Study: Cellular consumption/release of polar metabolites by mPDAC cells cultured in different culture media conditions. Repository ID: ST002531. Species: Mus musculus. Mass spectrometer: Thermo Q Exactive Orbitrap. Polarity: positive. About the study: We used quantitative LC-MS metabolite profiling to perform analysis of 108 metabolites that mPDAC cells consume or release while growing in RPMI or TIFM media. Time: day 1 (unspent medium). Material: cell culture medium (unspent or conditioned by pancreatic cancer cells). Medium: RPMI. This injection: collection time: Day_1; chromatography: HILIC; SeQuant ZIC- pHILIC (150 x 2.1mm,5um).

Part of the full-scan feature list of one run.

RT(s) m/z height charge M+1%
395 99.431 1.4e5 - -
395 237.907 1.2e5 - -
396 263.197 3.3e5 - -
396 865.301 2.8e5 - -
396 335.103 2.6e5 - -
396 159.608 2.6e5 - -
396 188.495 1.7e5 - -
396 211.765 1.6e5 - -
396 165.625 1.6e5 - -
396 437.020 1.6e5 - -
396 668.135 1.5e5 - -
396 97.533 1.5e5 - -
396 192.272 1.5e5 - -
396 98.819 1.4e5 - -
396 115.970 1.4e5 - -
396 75.486 1.3e5 - -
396 90.458 1.2e5 - -
396 89.217 1.2e5 - -
396 74.236 1.2e5 - -
396 92.482 1.1e5 - -
396 78.099 1.1e5 - -
396 74.221 1.1e5 - -
396 88.810 1.0e5 - -
397 638.208 3.9e5 - -
397 272.135 3.7e5 - -
397 212.085 3.4e5 - -
397 314.107 3.3e5 - -
397 425.302 3.2e5 - -
397 662.512 3.0e5 - -
397 514.313 2.7e5 - -
397 159.490 2.5e5 - -
397 257.170 2.4e5 - -
397 197.556 2.0e5 - -
397 310.311 2.0e5 - -
397 92.482 2.0e5 - -
397 245.195 1.7e5 - -
397 411.562 1.7e5 - -
397 250.888 1.6e5 - -
397 271.362 1.6e5 - -
397 74.852 1.4e5 - -
397 161.096 1.4e5 - -
397 85.261 1.3e5 - -
397 79.115 1.3e5 - -
397 303.229 1.2e5 - -
397 98.002 1.1e5 - -
397 88.790 1.1e5 - -
398 176.066 5.1e5 - -
398 123.103 3.1e5 - -
398 331.223 2.8e5 - -
398 276.091 2.4e5 - -
398 424.001 2.2e5 - -
398 168.776 2.1e5 - -
398 160.097 2.0e5 - -
398 586.861 1.9e5 - -
398 221.040 1.8e5 - -
398 216.327 1.6e5 - -
398 119.328 1.6e5 - -
398 546.307 1.5e5 - -
398 109.809 1.4e5 - -
398 75.032 1.4e5 - -
398 312.404 1.4e5 - -
398 71.804 1.2e5 - -
398 85.204 1.1e5 - -
398 109.254 1.0e5 - -
400 272.080 5.3e5 - -
400 329.142 2.3e5 - -
400 177.070 1.8e5 - -
400 279.159 1.7e5 - -
400 108.151 1.4e5 - -
400 70.926 8.8e4 - -
401 132.081 5.6e5 - -
401 132.062 5.0e5 - -
401 638.195 3.2e5 - -
401 130.087 2.4e5 - -
401 315.159 2.1e5 - -
401 81.562 1.5e5 - -
401 188.445 1.5e5 - -
401 117.451 1.4e5 - -
401 152.074 1.4e5 - -
401 107.608 1.4e5 - -
401 337.089 1.3e5 - -
401 320.608 1.2e5 - -
401 125.920 1.1e5 - -
401 608.141 1.1e5 - -
402 159.550 3.8e5 - -
402 182.061 2.7e5 - -
402 185.129 2.2e5 - -
402 440.385 2.1e5 - -
402 131.163 1.7e5 - -
403 311.033 6.1e5 - -
403 152.048 5.4e5 - -
403 260.163 3.8e5 - -
404 376.140 4.3e5 - -
404 159.089 3.7e5 - -
404 336.327 1.7e5 - -
405 246.243 1.5e5 - -
405 149.024 1.3e5 - -
405 79.115 9.8e4 - -
405 310.238 7.9e4 - -
407 377.050 1.8e5 - -
407 163.016 1.4e5 - -
407 242.158 1.1e5 - -
407 384.582 1.0e5 - -
407 123.056 1.0e5 - -
407 784.877 9.2e4 - -
407 209.154 8.8e4 - -
407 74.246 5.4e4 - -
408 422.128 5.5e5 1 19
408 150.033 2.0e5 - -
408 173.137 1.5e5 - -
408 159.604 1.3e5 - -
408 424.009 1.3e5 - -
408 172.097 1.3e5 - -
408 118.089 1.1e5 - -
408 106.000 8.9e4 - -
408 113.828 6.9e4 - -
409 150.076 4.9e5 - -
409 477.167 3.6e5 - -
409 194.023 2.9e5 - -
409 150.039 2.5e5 - -
409 424.107 2.2e5 - -
409 74.024 1.6e5 - -
409 438.380 1.5e5 - -
409 151.097 8.5e4 - -
409 130.864 8.2e4 - -
409 98.832 7.4e4 - -
409 89.079 6.5e4 - -
410 153.058 4.6e5 - -
410 199.108 2.3e5 - -
410 152.065 1.3e5 - -
410 143.073 1.3e5 - -
410 97.533 1.1e5 - -
410 224.321 9.5e4 - -
410 210.113 8.0e4 - -
411 150.047 2.1e5 - -
411 133.027 2.0e5 - -
411 342.203 1.2e5 - -
411 341.047 1.0e5 - -
411 201.160 9.8e4 - -
411 106.049 9.1e4 - -
411 283.123 8.3e4 - -
411 94.053 7.8e4 - -
411 91.725 7.8e4 - -
411 115.993 7.5e4 - -
411 98.829 7.3e4 - -
411 200.129 6.6e4 - -
413 361.147 4.1e5 - -
413 138.049 3.1e5 - -
413 159.543 2.5e5 - -
413 213.124 1.3e5 - -
413 130.062 1.1e5 - -
413 294.445 1.0e5 - -
413 155.107 1.0e5 - -
413 171.138 9.3e4 - -
413 271.429 9.3e4 - -
413 136.097 7.8e4 - -
413 85.213 6.5e4 - -
413 86.420 5.5e4 - -
414 102.055 2.7e5 - -
414 206.114 2.6e5 - -
414 228.036 2.0e5 - -
414 134.031 1.6e5 - -
414 213.160 9.9e4 - -
414 87.027 8.3e4 - -
414 638.339 7.6e4 - -
414 94.785 6.4e4 - -
414 74.225 5.3e4 - -
415 191.085 5.7e5 - -
415 120.102 5.0e5 - -
415 388.191 3.7e5 - -
415 130.066 2.0e5 - -
415 162.077 1.1e5 - -
415 118.065 1.1e5 - -
415 208.128 1.0e5 - -
415 115.123 9.7e4 - -
415 115.618 9.5e4 - -
415 753.796 8.7e4 - -
415 199.145 8.0e4 - -
415 88.799 5.6e4 - -
415 72.699 5.4e4 - -
416 159.092 6.5e5 - -
416 150.041 4.9e5 - -
416 150.069 3.7e5 - -
416 133.038 2.3e5 - -
416 150.082 2.2e5 - -
416 638.196 1.9e5 - -
416 409.187 1.5e5 - -
416 487.394 1.4e5 - -
416 157.071 1.3e5 - -
416 159.606 1.3e5 - -
416 162.113 1.2e5 - -
416 367.237 1.1e5 - -
416 188.492 1.1e5 - -
416 90.037 9.3e4 - -
416 586.853 8.7e4 - -
416 125.091 7.1e4 - -
416 90.042 6.7e4 - -
416 88.810 5.2e4 - -
417 151.056 4.9e5 - -
417 170.060 2.9e5 - -
